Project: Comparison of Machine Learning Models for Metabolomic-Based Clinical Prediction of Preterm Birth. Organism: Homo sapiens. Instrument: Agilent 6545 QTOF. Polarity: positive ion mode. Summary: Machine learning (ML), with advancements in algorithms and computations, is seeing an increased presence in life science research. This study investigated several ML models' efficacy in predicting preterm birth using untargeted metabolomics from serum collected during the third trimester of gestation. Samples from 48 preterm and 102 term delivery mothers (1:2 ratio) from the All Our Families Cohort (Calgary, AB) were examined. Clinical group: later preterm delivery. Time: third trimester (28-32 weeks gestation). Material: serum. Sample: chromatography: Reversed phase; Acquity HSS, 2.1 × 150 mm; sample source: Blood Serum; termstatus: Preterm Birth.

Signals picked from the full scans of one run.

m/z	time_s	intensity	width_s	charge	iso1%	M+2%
127.073	127	1.5e3	5	-	-	-
242.099	127	6.9e2	7	-	-	-
118.047	127	4.6e2	4	-	-	-
187.094	128	3.2e3	6	-	-	-
202.180	128	4.8e2	12	-	-	-
156.027	129	5.9e2	5	-	-	-
227.052	129	1.3e3	7	-	-	-
156.063	129	5.2e2	4	-	-	-
163.034	130	5.4e2	4	-	-	-
172.075	130	4.5e2	6	-	-	-
162.091	130	1.2e3	6	-	-	-
166.047	130	8.0e2	12	-	-	-
222.112	130	4.5e2	7	-	-	-
240.084	130	9.2e2	7	-	-	-
124.076	130	6.4e2	7	-	-	-
210.074	130	6.0e2	8	-	-	-
167.056	131	9.6e2	5	-	-	-
132.053	131	8.4e2	6	-	-	-
101.060	131	1.1e3	4	-	-	-
186.074	132	8.0e2	6	-	-	-
267.133	132	6.5e2	6	-	-	-
247.048	132	1.5e3	5	-	-	-
98.518	132	9.7e2	5	-	-	-
320.095	132	8.7e2	9	-	-	-
168.064	133	5.5e2	12	-	-	-
124.028	133	1.9e3	6	-	-	-
155.001	133	2.2e3	5	-	-	-
99.044	133	1.8e3	5	-	-	-
139.036	134	2.5e3	7	-	-	-
158.118	134	4.4e2	6	-	-	-
228.066	134	5.6e2	6	-	-	-
157.047	135	2.8e3	5	-	-	-
214.077	135	4.6e2	8	-	-	-
204.123	135	1.4e3	6	-	-	-
216.196	135	6.5e2	7	-	-	-
120.042	135	5.7e2	5	-	-	-
113.060	135	4.9e2	6	-	-	-
61.007	136	1.2e3	43	-	-	-
247.128	137	1.3e3	6	-	-	-
228.969	137	7.9e2	28	-	-	-
203.089	138	5.2e2	8	-	-	-
128.951	139	9.4e2	194	-	-	-
237.112	139	7.3e2	6	-	-	-
156.063	140	8.6e2	6	-	-	-
155.068	141	8.3e2	6	-	-	-
160.097	141	5.2e2	3	-	-	-
116.070	141	5.1e2	19	-	-	-
149.020	142	7.5e2	5	-	-	-
217.098	142	5.8e2	9	-	-	-
246.103	142	3.0e3	9	1	20	-
164.032	143	1.2e3	5	-	-	-
107.966	144	5.3e2	12	-	-	-
239.139	145	5.2e2	8	-	-	-
279.100	145	7.1e2	6	-	-	-
229.104	145	6.9e2	11	-	-	-
142.939	145	6.8e2	37	-	-	-
136.075	145	9.1e2	6	-	-	-
157.095	146	3.3e3	4	-	-	-
111.091	146	2.0e3	5	-	-	-
202.144	146	2.0e3	6	1	16	-
275.109	146	6.7e2	10	-	-	-
224.127	146	4.7e2	12	-	-	-
130.086	146	3.1e3	6	-	-	-
224.089	146	7.2e2	6	-	-	-
235.137	146	5.3e2	8	-	-	-
192.065	146	5.7e2	5	-	-	-
94.065	147	4.6e2	5	-	-	-
209.092	147	2.4e3	6	-	-	-
163.034	147	1.5e3	5	-	-	-
215.052	147	1.3e3	9	-	-	-
164.068	147	4.7e2	13	-	-	-
141.052	147	5.9e2	4	-	-	-
227.186	148	1.8e3	6	-	-	-
152.068	148	1.6e3	6	-	-	-
91.505	148	5.2e2	36	-	-	-
177.948	148	5.6e2	45	-	-	-
182.079	148	5.1e2	21	-	-	-
139.034	148	4.9e2	3	-	-	-
195.082	148	2.6e3	17	1	12	-
168.063	148	1.3e3	5	-	-	-
201.073	148	1.0e3	5	-	-	-
211.107	148	4.6e2	5	-	-	-
169.047	149	2.5e3	6	-	-	-
282.119	149	1.1e3	6	-	-	-
243.083	149	2.1e3	10	-	-	-
226.104	149	6.1e2	8	-	-	-
164.920	150	8.8e2	48	-	-	-
365.166	150	4.5e2	3	-	-	-
225.123	150	1.5e3	7	-	-	-
212.089	150	1.0e3	5	-	-	-
148.076	151	5.9e2	7	-	-	-
301.999	151	5.8e2	6	-	-	-
172.096	151	2.1e3	4	-	-	-
77.039	151	3.2e3	6	-	-	-
210.050	151	3.1e3	6	-	-	-
250.038	151	1.1e3	6	-	-	-
191.078	151	5.9e2	7	-	-	-
331.164	151	5.5e2	4	-	-	-
266.010	151	5.1e2	6	-	-	-
369.111	152	4.5e2	3	-	-	-
283.164	152	1.9e3	5	-	-	-
118.065	152	9.6e2	5	-	-	-
105.044	152	5.7e2	7	-	-	-
79.054	152	5.4e2	8	-	-	-
148.544	152	4.9e2	7	-	-	-
305.119	152	4.4e2	5	-	-	-
185.078	152	2.9e3	9	-	-	-
102.046	152	1.4e3	6	-	-	-
105.069	152	1.4e3	6	-	-	-
119.072	152	1.2e3	6	-	-	-
267.027	152	5.8e2	5	-	-	-
175.107	153	2.3e3	6	-	-	-
93.070	153	1.7e3	6	-	-	-
280.091	153	7.3e2	5	-	-	-
167.067	153	5.2e2	11	-	-	-
394.047	153	4.7e2	4	-	-	-
296.079	153	8.4e2	6	-	-	-
279.131	153	6.0e2	7	-	-	-
189.072	154	8.8e2	6	-	-	-
98.059	154	4.8e2	9	-	-	-
273.093	154	7.6e2	7	-	-	-
328.138	155	1.6e3	19	-	-	-
92.536	155	1.8e3	6	-	-	-
69.070	155	4.9e2	5	-	-	-
124.064	155	6.9e2	4	-	-	-
118.046	156	2.2e3	6	-	-	-
306.149	156	1.2e3	16	-	-	-
229.067	156	1.0e3	11	-	-	-
310.127	156	7.3e2	17	-	-	-
105.090	156	4.6e2	4	-	-	-
87.080	156	1.8e3	5	-	-	-
205.015	156	5.1e2	5	-	-	-
206.033	156	4.5e2	6	-	-	-
275.109	156	5.2e2	6	-	-	-
265.154	157	7.9e2	4	-	-	-
221.089	157	6.2e2	8	-	-	-
222.127	157	5.4e2	5	-	-	-
113.059	157	5.3e2	6	-	-	-
221.125	158	9.9e2	4	-	-	-
224.089	158	1.0e3	8	-	-	-
159.065	158	5.3e2	7	-	-	-
90.028	159	9.4e2	5	-	-	-
184.028	159	8.4e2	5	-	-	-
187.057	159	7.4e2	6	-	-	-
211.057	159	6.0e2	12	-	-	-
99.044	159	4.5e2	5	-	-	-
203.053	159	3.0e3	6	-	-	-
240.101	159	5.7e2	8	-	-	-
253.151	159	4.6e2	5	-	-	-
261.059	160	6.1e2	6	-	-	-
155.068	160	4.5e2	5	-	-	-
214.076	161	2.3e3	7	-	-	-
173.080	161	1.1e3	7	-	-	-
285.177	161	3.1e3	6	-	-	-
114.092	161	1.8e3	7	-	-	-
204.123	161	1.8e3	5	-	-	-
158.118	161	1.3e3	6	-	-	-
106.041	161	5.7e2	7	-	-	-
90.091	162	3.2e3	8	-	-	-
125.071	162	2.1e3	5	-	-	-
216.054	162	5.5e2	6	-	-	-
106.004	162	5.0e2	114	-	-	-
81.521	163	1.3e3	57	-	-	-
190.143	163	6.4e2	5	-	-	-
152.069	163	5.6e2	6	-	-	-
158.002	164	1.5e3	106	-	-	-
170.081	164	7.7e2	5	-	-	-
180.101	164	1.0e3	5	-	-	-
169.084	164	7.4e2	9	-	-	-
193.047	164	4.5e2	6	-	-	-
187.094	165	9.7e2	6	-	-	-
943.988	165	5.8e2	18	-	-	-
186.074	165	9.9e2	5	-	-	-
326.242	165	7.0e2	6	-	-	-
139.075	165	7.1e2	5	-	-	-
104.107	165	5.7e2	48	-	-	-
146.041	166	5.4e2	5	-	-	-
166.049	166	4.8e2	11	-	-	-
205.044	166	2.1e3	4	-	-	-
125.060	167	9.0e2	4	-	-	-
195.063	167	7.3e2	5	-	-	-
120.531	167	7.3e2	5	-	-	-
100.017	167	4.4e2	2	-	-	-
295.128	168	3.3e3	4	1	16	-
334.173	168	1.3e3	4	-	-	-
219.113	168	5.1e2	4	-	-	-
269.149	168	4.8e2	9	-	-	-
205.094	168	9.2e2	5	-	-	-
224.127	168	9.2e2	7	-	-	-
307.162	169	1.2e3	5	-	-	-
321.141	170	3.1e3	5	1	14	-
299.159	170	1.4e3	5	-	-	-
185.042	170	1.2e3	4	-	-	-
216.123	170	8.7e2	4	-	-	-
194.117	170	5.1e2	40	-	-	-
320.157	170	1.0e3	5	-	-	-
240.084	170	7.9e2	5	-	-	-
239.088	170	5.2e2	7	-	-	-
185.078	171	2.1e3	6	-	-	-
147.052	171	1.6e3	6	-	-	-
